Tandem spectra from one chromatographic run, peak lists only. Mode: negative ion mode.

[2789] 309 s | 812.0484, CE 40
78.9592 [54] 96.9701 [10] 134.0472 [21] 158.9259 [16]
201.0718 [38] 202.0788 [100] 203.0515 [4] 203.0873 [99]
206.0446 [3] 211.0014 [3] 272.9586 [11] 328.0453 [13]
346.0558 [9] 408.0146 [8] 463.9800 [10] 540.0540 [47]
578.0077 [5] 689.9954 [8]

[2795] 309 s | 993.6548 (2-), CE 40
72.3454 [3] 78.9591 [36] 96.9698 [7] 134.0474 [21]
157.7977 [3] 158.9261 [17] 201.0713 [46] 202.0788 [100]
203.0870 [94] 272.9603 [14] 328.0461 [12] 346.0555 [7]
408.0105 [7] 426.0219 [8] 477.8198 [3] 540.0538 [65]
541.0552 [7] 1736.7947 [3] 1830.5250 [4]

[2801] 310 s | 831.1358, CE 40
78.9592 [100] 96.9699 [12] 134.0473 [24] 138.9812 [4]
146.0465 [4] 158.9266 [4] 180.9079 [4] 192.9921 [3]
201.0714 [42] 202.0788 [98] 203.0870 [100] 211.0015 [21]
216.9781 [3] 240.9292 [4] 272.9571 [3] 294.9406 [6]
312.9504 [25] 313.2156 [4] 328.0464 [10] 346.0564 [13]
429.9930 [18] 448.0043 [52] 449.0989 [3] 490.0157 [13]
520.0210 [5] 533.6066 [3] 540.0546 [19] 562.0359 [70]
580.0425 [4]

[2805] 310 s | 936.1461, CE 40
60.0070 [4] 78.9590 [58] 96.9695 [12] 110.9853 [4]
134.0473 [38] 158.9254 [17] 201.0710 [23] 202.0788 [51]
203.0869 [50] 211.0011 [5] 272.9586 [12] 273.0374 [10]
328.0450 [31] 346.0572 [4] 408.0116 [6] 426.0182 [3]
540.0536 [100] 540.1602 [4]

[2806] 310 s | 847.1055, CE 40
78.9591 [52] 96.9700 [9] 134.0472 [18] 158.9256 [6]
201.0714 [38] 202.0788 [98] 202.1030 [5] 203.0870 [100]
211.0019 [8] 214.8841 [5] 272.9559 [5] 328.0455 [10]
328.9211 [6] 331.9290 [4] 346.0559 [13] 408.0148 [5]
463.9757 [20] 540.0545 [30] 578.0126 [24] 596.0187 [6]
606.9099 [4] 688.4866 [3] 725.0573 [4] 776.1263 [3]
806.0958 [3]

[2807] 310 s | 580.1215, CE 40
78.9591 [37] 110.9855 [34] 143.0467 [6] 201.0714 [38]
202.0788 [84] 203.0872 [82] 241.0129 [10] 273.0384 [100]
306.0773 [8]

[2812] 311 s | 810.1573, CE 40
201.0717 [45] 202.0788 [100] 203.0870 [96]

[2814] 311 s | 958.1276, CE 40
78.9591 [100] 96.9701 [9] 110.9854 [24] 134.0474 [18]
158.9254 [17] 201.0717 [36] 202.0788 [81] 203.0501 [3]
203.0869 [73] 211.0011 [8] 241.0128 [9] 272.9589 [11]
273.0382 [99] 294.9396 [4] 312.9494 [14] 328.0453 [13]
346.0552 [6] 356.9788 [5] 408.0132 [9] 429.9942 [6]
448.0035 [38] 540.0549 [43] 562.0333 [12] 673.2570 [3]
704.0370 [3] 836.0781 [9]

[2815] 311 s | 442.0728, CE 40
78.9591 [23] 110.9853 [34] 146.0464 [4] 201.0712 [9]
202.0788 [20] 203.0869 [18] 241.0118 [11] 273.0381 [100]

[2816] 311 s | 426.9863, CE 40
78.9592 [100] 110.9859 [4] 201.0714 [21] 202.0788 [52]
203.0872 [54] 314.9956 [5] 426.9865 [17]

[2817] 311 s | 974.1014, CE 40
78.9592 [31] 96.9700 [6] 110.9857 [7] 134.0477 [8]
158.9261 [8] 201.0720 [43] 202.0788 [90] 202.1029 [4]
203.0871 [100] 241.0111 [4] 272.9586 [5] 273.0383 [29]
328.0458 [5] 540.0546 [31]

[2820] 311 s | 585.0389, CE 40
78.9592 [25] 110.9854 [29] 201.0721 [6] 202.0788 [15]
203.0872 [15] 241.0121 [11] 273.0385 [100]

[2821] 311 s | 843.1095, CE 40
78.9592 [22] 110.9855 [29] 201.0713 [10] 202.0788 [23]
203.0874 [24] 241.0127 [14] 273.0385 [100] 569.0652 [43]

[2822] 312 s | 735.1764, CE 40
96.9601 [27] 110.9857 [3] 201.0718 [46] 202.0788 [100]
202.1030 [6] 203.0872 [98] 241.0023 [13] 273.0387 [8]
444.0826 [72] 691.1841 [6]

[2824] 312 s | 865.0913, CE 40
78.9591 [19] 110.9854 [32] 201.0715 [13] 202.0788 [27]
203.0873 [22] 241.0123 [12] 273.0384 [100] 569.0652 [27]

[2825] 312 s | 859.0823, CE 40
78.9590 [19] 110.9853 [26] 201.0711 [18] 202.0788 [42]
203.0869 [40] 241.0126 [11] 273.0380 [100] 358.9261 [4]
390.9537 [4] 585.0367 [13]

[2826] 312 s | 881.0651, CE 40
78.9591 [20] 110.9853 [31] 201.0712 [15] 202.0788 [28]
203.0868 [30] 241.0125 [13] 273.0384 [100] 569.0655 [33]

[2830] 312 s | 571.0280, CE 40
78.9590 [37] 110.9853 [22] 112.9906 [4] 201.0709 [42]
202.0788 [97] 203.0870 [100] 221.0133 [8] 241.0127 [7]
273.0378 [31] 274.0428 [13] 275.0422 [28] 394.6968 [3]
459.0348 [6] 477.0493 [4] 571.0296 [22]

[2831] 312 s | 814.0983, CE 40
78.9590 [14] 96.9700 [5] 134.0470 [15] 158.9256 [4]
201.0715 [44] 202.0788 [100] 203.0527 [3] 203.0873 [87]
273.0351 [3] 328.0461 [11] 346.3707 [3] 433.1058 [3]
540.0552 [34] 655.2067 [3]

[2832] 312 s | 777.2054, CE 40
78.9592 [25] 110.9855 [28] 201.0712 [37] 202.0788 [80]
203.0872 [77] 241.0127 [11] 273.0382 [100]

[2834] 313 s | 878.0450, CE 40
201.0716 [37] 202.0788 [100] 203.0870 [88] 273.0406 [7]
409.9148 [5] 442.1580 [3] 539.9490 [4] 571.9730 [5]
604.0002 [21] 832.3773 [4]

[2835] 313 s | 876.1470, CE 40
78.9592 [8] 110.9857 [9] 160.0992 [3] 201.0715 [48]
202.0788 [100] 203.0872 [98] 241.0116 [4] 258.1056 [3]
273.0378 [22] 328.0598 [10] 569.0679 [10] 698.5292 [4]

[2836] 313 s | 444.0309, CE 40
78.9590 [29] 88.0404 [9] 110.9852 [35] 132.0302 [32]
201.0713 [23] 202.0788 [52] 203.0867 [48] 241.0114 [10]
273.0379 [100] 273.0761 [3]

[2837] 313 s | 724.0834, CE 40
78.9593 [17] 110.9853 [21] 132.0303 [9] 201.0722 [42]
202.0788 [94] 203.0523 [4] 203.0870 [100] 241.0115 [13]
273.0383 [90] 428.0574 [18] 450.0377 [8] 569.0661 [11]

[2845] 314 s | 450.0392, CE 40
78.9590 [22] 110.9854 [25] 201.0714 [52] 202.0788 [100]
203.0868 [100] 241.0120 [12] 273.0382 [76] 273.0760 [3]
450.0407 [5]

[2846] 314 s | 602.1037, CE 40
150.0183 [3] 201.0714 [45] 202.0788 [100] 203.0872 [86]
238.0816 [4] 273.0386 [5] 328.0593 [27]

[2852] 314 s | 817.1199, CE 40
78.9589 [13] 132.0309 [4] 201.0720 [41] 202.0788 [100]
203.0873 [98] 312.9492 [3] 429.9944 [4] 448.0044 [12]
562.0385 [8]

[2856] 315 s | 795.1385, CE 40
201.0714 [37] 202.0788 [100] 203.0869 [99]

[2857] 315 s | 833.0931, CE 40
78.9592 [6] 162.8527 [3] 201.0716 [52] 202.0788 [100]
203.0872 [88] 219.0823 [3] 463.9783 [3]

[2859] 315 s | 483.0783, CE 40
88.0403 [3] 132.0303 [17] 201.0715 [47] 202.0788 [100]
202.1030 [5] 203.0872 [86] 328.0619 [6]

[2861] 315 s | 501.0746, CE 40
78.9593 [10] 96.9699 [4] 132.0305 [9] 201.0715 [50]
202.0788 [96] 203.0872 [100] 219.0816 [3] 346.0559 [9]
390.9511 [4]

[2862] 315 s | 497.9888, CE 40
132.0305 [9] 201.0716 [42] 202.0788 [100] 203.0873 [89]

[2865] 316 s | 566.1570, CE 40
61.9885 [31] 118.0237 [3] 201.0717 [45] 202.0788 [100]
203.0870 [96]

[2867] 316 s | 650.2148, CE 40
146.0464 [9] 201.0714 [45] 202.0788 [100] 203.0872 [96]

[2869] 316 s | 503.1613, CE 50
78.9594 [8] 143.8166 [4] 164.8052 [3] 201.0715 [44]
202.0788 [100] 203.0873 [88] 273.0209 [3] 409.7948 [3]

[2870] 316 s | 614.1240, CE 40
78.9591 [32] 96.9698 [22] 111.0194 [3] 201.0716 [35]
202.0788 [100] 203.0869 [88] 211.0018 [5] 219.0825 [3]
323.0295 [32]

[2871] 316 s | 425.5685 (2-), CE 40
69.2346 [3] 78.9591 [32] 96.9697 [4] 134.0475 [13]
150.2442 [4] 158.9258 [6] 179.2581 [3] 196.8970 [3]
201.0716 [47] 202.0788 [94] 203.0869 [100] 224.4716 [4]
342.9743 [3] 618.7172 [3] 624.3086 [4]

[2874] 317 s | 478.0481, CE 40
78.9592 [63] 82.0300 [3] 96.9698 [43] 110.0253 [8]
111.0207 [6] 132.0301 [5] 138.9802 [4] 150.9807 [3]
201.0718 [41] 202.0788 [100] 203.0871 [94] 211.0024 [5]
249.8156 [3] 290.9835 [3] 296.3150 [4] 302.0050 [17]
323.0288 [51] 323.0724 [5] 345.0107 [23]

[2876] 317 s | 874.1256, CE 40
78.9591 [7] 163.8784 [4] 164.8182 [3] 201.0719 [42]
202.0788 [100] 203.0873 [96] 627.3898 [4] 765.3965 [3]

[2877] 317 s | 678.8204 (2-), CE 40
92.2205 [3] 124.0478 [3] 128.0361 [4] 201.0717 [46]
202.0788 [100] 203.0870 [87] 222.1250 [3] 678.8259 [8]

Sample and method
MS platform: Thermo Orbitrap Exploris 120
Sample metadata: run type: pooled QC; material: Colon; chromatography: HILIC; Premier ZHILIC column (2.1 × 100 mm, 1.7 μm)
Project: In Vivo Metabolic Flux Analysis of Glycolysis and the Pentose Phosphate Pathway Using U-¹³C-Glucose Stable Isotope Tracing
Repository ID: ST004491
